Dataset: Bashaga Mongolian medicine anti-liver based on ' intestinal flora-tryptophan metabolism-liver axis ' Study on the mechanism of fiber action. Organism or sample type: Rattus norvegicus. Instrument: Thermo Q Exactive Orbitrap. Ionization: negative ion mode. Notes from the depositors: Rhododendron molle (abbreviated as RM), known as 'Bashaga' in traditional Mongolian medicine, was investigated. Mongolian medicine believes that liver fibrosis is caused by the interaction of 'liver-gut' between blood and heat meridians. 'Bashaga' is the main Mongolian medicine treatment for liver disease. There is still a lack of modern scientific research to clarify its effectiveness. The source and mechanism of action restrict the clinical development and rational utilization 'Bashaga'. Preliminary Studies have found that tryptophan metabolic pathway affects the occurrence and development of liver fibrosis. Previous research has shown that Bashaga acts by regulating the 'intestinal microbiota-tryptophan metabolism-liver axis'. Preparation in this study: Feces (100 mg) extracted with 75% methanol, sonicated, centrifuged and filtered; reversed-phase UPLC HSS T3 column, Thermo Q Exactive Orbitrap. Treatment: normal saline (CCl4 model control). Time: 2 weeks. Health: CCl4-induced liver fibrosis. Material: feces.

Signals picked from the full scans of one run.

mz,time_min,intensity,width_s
319.1402,2.78,1.1e5,13
302.1725,2.78,9.9e4,13
260.1142,2.78,9.4e4,9
317.0338,2.78,9.1e4,22
222.0769,2.78,8.7e4,11
159.0654,2.78,8.1e4,24
338.0887,2.78,7.9e4,21
236.0561,2.78,7.7e4,13
218.1111,2.78,7.7e4,13
293.1511,2.78,7.4e4,17
363.0760,2.78,7.2e4,11
359.0556,2.78,7.1e4,13
228.0875,2.78,6.9e4,32
317.1246,2.78,6.7e4,17
227.1035,2.78,6.0e4,17
243.0873,2.78,5.2e4,21
224.9212,2.78,4.4e4,22
199.8506,2.78,4.4e4,24
267.1353,2.78,4.0e4,17
117.9180,2.78,3.3e4,17
267.0912,2.81,3.7e5,6
229.1556,2.81,3.1e5,11
263.0598,2.81,3.0e5,11
303.1564,2.81,2.9e5,13
228.0334,2.81,2.6e5,6
293.0705,2.81,2.1e5,11
289.0391,2.81,1.7e5,19
205.0615,2.81,1.3e5,9
285.1459,2.81,1.1e5,13
319.0495,2.81,1.0e5,17
229.0716,2.81,1.0e5,24
342.1306,2.81,8.7e4,17
247.1187,2.81,7.9e4,15
246.0442,2.81,7.0e4,19
132.8668,2.81,6.8e4,24
256.0828,2.81,6.3e4,34
217.0715,2.81,6.1e4,24
292.0835,2.81,5.4e4,15
310.1412,2.81,4.3e4,13
287.0597,2.81,4.2e4,13
